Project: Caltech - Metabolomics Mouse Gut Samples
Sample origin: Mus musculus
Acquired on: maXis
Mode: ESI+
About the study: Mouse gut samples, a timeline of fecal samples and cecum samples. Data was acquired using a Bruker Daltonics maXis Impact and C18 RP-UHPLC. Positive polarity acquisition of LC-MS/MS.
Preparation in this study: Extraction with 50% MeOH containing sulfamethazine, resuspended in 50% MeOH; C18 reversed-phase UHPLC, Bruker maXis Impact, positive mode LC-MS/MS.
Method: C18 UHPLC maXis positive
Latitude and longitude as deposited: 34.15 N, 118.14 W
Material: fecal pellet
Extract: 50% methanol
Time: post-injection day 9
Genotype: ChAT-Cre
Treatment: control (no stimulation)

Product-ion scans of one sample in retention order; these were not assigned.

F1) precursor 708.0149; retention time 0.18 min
89.108 (1000)
72.080 (378)
602.020 (145)
705.975 (135)
622.033 (95)
689.998 (78)
540.015 (58)
577.102 (50)

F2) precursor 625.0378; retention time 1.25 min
622.029 (1000)
623.032 (201)
540.006 (122)
477.990 (47)
558.017 (38)
393.972 (27)
475.994 (23)
455.989 (23)

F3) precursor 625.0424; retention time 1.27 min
622.028 (1000)
623.032 (210)
540.007 (122)
477.989 (45)
558.019 (38)
475.996 (27)
393.971 (26)
455.989 (24)

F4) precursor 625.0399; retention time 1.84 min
622.029 (1000)
623.032 (199)
540.007 (122)
477.990 (46)
558.015 (40)
475.993 (29)
393.972 (23)
455.989 (23)

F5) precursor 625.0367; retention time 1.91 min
622.029 (1000)
623.033 (201)
540.007 (114)
477.990 (44)
558.018 (34)
455.987 (26)
393.971 (26)
475.996 (25)

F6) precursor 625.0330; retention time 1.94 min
622.029 (1000)
623.031 (190)
540.006 (120)
477.990 (45)
558.016 (36)
393.970 (26)
455.989 (23)
475.996 (22)

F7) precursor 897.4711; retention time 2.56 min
685.316 (1000)
686.316 (332)
897.471 (197)
687.316 (91)
452.214 (65)
588.275 (65)
539.248 (31)
70.065 (30)
669.300 (29)
204.093 (23)

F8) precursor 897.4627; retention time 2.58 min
685.314 (1000)
686.323 (371)
897.471 (164)
687.314 (85)
323.175 (58)
452.215 (52)
588.264 (52)
539.251 (44)

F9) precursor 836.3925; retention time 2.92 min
244.130 (1000)
147.077 (177)
245.137 (117)
324.121 (86)
252.110 (83)
136.076 (83)
365.191 (73)
326.173 (62)
358.170 (62)
213.088 (60)

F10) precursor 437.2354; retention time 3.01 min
437.235 (1000)
84.081 (107)
120.080 (95)
86.096 (74)
110.073 (59)
129.103 (52)
167.091 (50)
114.968 (50)
231.101 (47)

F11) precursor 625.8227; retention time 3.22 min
623.031 (1000)
622.029 (427)
624.033 (178)
541.012 (119)
158.094 (101)
186.089 (93)
540.009 (74)
559.022 (54)
356.149 (54)
477.992 (44)

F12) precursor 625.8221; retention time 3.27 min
623.032 (1000)
622.027 (407)
624.033 (175)
541.009 (75)
540.006 (69)
477.990 (40)
393.973 (29)
455.990 (26)
478.993 (26)
477.000 (24)

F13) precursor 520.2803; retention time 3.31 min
206.119 (1000)
520.280 (478)
425.243 (336)
277.193 (240)
426.248 (212)
220.135 (206)
207.121 (167)
112.112 (79)
149.062 (43)
229.156 (40)

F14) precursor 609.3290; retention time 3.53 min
217.119 (1000)
605.266 (202)
218.122 (119)
229.153 (107)
70.067 (102)
287.147 (86)
606.277 (74)
120.077 (70)
215.139 (63)
86.098 (56)

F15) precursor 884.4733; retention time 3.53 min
586.309 (1000)
356.148 (625)
455.219 (385)
587.310 (338)
884.469 (277)
227.103 (227)
299.167 (185)
357.150 (159)
654.310 (142)
753.384 (133)

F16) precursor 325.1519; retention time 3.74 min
220.109 (1000)
265.131 (159)
168.078 (158)
221.113 (85)
325.148 (78)
93.068 (51)

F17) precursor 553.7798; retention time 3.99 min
187.145 (1000)
110.073 (349)
374.183 (187)
209.103 (175)
215.141 (170)
267.111 (156)
159.094 (139)
86.098 (130)
249.120 (128)
188.149 (120)

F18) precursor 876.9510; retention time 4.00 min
279.134 (1000)
629.330 (625)
351.205 (452)
630.332 (313)
323.208 (202)
280.138 (144)
252.138 (94)
799.336 (80)
700.279 (64)
631.337 (62)

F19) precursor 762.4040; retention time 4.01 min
300.193 (1000)
316.152 (424)
169.097 (322)
173.129 (289)
201.126 (205)
301.200 (144)
447.260 (121)
762.410 (116)
141.104 (107)
235.111 (97)

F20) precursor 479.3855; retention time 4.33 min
479.385 (1000)
425.355 (672)
443.367 (442)
461.372 (303)
408.329 (200)
426.355 (192)
444.365 (146)
462.377 (146)
72.082 (92)
337.254 (80)

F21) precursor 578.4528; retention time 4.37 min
578.451 (1000)
560.441 (172)
542.435 (130)
455.317 (95)
524.426 (72)
412.320 (71)
487.284 (58)
430.333 (49)
448.348 (42)
486.282 (40)

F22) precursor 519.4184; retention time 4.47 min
519.417 (1000)
448.343 (116)
516.339 (111)
430.325 (97)
517.414 (62)
503.392 (61)
517.302 (58)
217.157 (56)
450.356 (55)
95.086 (51)

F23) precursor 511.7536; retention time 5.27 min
481.088 (1000)
261.028 (733)
279.043 (576)
500.245 (569)
275.006 (474)
219.019 (405)
161.131 (401)
163.151 (365)
175.146 (362)
485.087 (355)

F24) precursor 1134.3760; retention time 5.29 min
513.355 (1000)
644.012 (471)
514.358 (409)
645.018 (73)
515.362 (36)
516.366 (30)
513.283 (27)

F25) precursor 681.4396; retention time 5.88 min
681.435 (1000)

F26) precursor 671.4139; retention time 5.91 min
671.413 (1000)
671.327 (56)

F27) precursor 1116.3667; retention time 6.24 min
644.009 (1000)
495.343 (220)
645.009 (150)
496.358 (65)
646.011 (32)

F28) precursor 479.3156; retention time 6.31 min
479.315 (1000)
423.176 (37)

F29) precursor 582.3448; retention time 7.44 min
559.330 (1000)
560.333 (337)
541.323 (278)
577.338 (244)
578.342 (131)
561.336 (103)
542.326 (87)
579.344 (54)
543.332 (32)
580.347 (23)

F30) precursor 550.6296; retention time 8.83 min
550.633 (1000)
494.003 (44)
298.350 (39)

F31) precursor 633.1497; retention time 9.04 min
633.149 (1000)
357.070 (39)

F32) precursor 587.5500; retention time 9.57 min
587.549 (1000)
558.016 (18)

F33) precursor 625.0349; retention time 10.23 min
622.029 (1000)
623.032 (212)
540.006 (124)
477.990 (50)
558.019 (38)
393.971 (29)
475.994 (29)
455.992 (27)
413.979 (22)
541.008 (20)

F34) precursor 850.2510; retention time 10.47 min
355.070 (1000)
371.102 (524)
356.071 (491)
429.089 (395)
299.063 (291)
359.030 (255)
223.066 (188)
357.069 (169)
285.010 (163)
281.053 (157)

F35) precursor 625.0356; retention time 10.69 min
622.029 (1000)
623.032 (193)
540.007 (116)
477.990 (44)
558.017 (38)
393.973 (26)
455.988 (22)
475.994 (21)

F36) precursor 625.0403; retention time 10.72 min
622.029 (1000)
623.032 (194)
540.007 (123)
477.990 (48)
558.017 (38)
475.996 (25)
393.972 (24)

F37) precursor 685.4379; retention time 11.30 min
685.437 (1000)

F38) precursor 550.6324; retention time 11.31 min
550.630 (1000)
205.082 (54)

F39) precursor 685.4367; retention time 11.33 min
685.436 (1000)
559.516 (6)

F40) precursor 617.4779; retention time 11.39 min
559.521 (1000)
560.519 (511)
540.006 (157)
558.010 (119)
415.976 (105)
413.977 (93)
455.987 (84)
615.578 (78)
477.989 (73)
475.994 (62)

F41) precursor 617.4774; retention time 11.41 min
559.519 (1000)
560.520 (353)
540.006 (344)
415.977 (146)
558.019 (143)
455.986 (137)
475.993 (134)
477.982 (109)
413.974 (101)
615.567 (82)

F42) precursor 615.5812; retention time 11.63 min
615.579 (1000)
158.964 (34)

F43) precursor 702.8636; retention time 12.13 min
226.953 (1000)
158.965 (225)
362.926 (152)
227.956 (70)
90.976 (54)
294.941 (48)
430.916 (45)

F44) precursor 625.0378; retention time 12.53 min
622.028 (1000)
623.031 (187)
540.006 (125)
477.989 (42)
558.018 (41)
475.993 (25)
393.971 (24)
455.987 (21)
